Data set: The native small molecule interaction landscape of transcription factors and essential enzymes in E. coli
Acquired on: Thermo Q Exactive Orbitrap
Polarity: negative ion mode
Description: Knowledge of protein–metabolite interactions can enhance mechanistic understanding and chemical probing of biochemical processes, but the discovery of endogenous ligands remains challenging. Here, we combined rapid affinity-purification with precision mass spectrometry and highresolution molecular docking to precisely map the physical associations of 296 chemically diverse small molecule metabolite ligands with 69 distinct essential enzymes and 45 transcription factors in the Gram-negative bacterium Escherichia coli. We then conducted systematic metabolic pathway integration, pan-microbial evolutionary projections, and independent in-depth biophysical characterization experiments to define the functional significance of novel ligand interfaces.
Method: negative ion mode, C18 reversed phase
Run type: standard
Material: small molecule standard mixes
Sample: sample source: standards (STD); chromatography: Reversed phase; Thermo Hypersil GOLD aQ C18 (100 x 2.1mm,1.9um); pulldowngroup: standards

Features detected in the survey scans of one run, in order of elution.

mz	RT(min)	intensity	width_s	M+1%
829.574	9.66	9.5e4	13	-
340.953	9.68	1.0e5	16	-
339.326	9.68	6.6e4	9	-
700.858	9.70	9.9e4	29	-
225.112	9.70	7.3e4	11	-
279.163	9.70	6.4e4	9	-
553.286	9.71	8.2e4	8	-
255.123	9.71	7.4e4	8	-
879.623	9.71	7.2e4	4	-
651.797	9.73	6.9e4	19	-
672.791	9.74	7.8e4	33	-
784.827	9.76	6.7e4	16	-
992.733	9.77	8.2e4	8	-
604.823	9.77	6.6e4	10	-
886.772	9.79	8.0e4	8	-
524.844	9.79	6.6e4	6	-
833.764	9.82	7.9e4	10	-
792.554	9.82	6.9e4	9	-
772.792	9.84	7.4e4	7	-
696.838	9.84	7.4e4	10	-
389.217	9.85	6.8e4	8	-
307.910	9.88	7.6e4	6	-
292.938	9.90	7.2e4	14	-
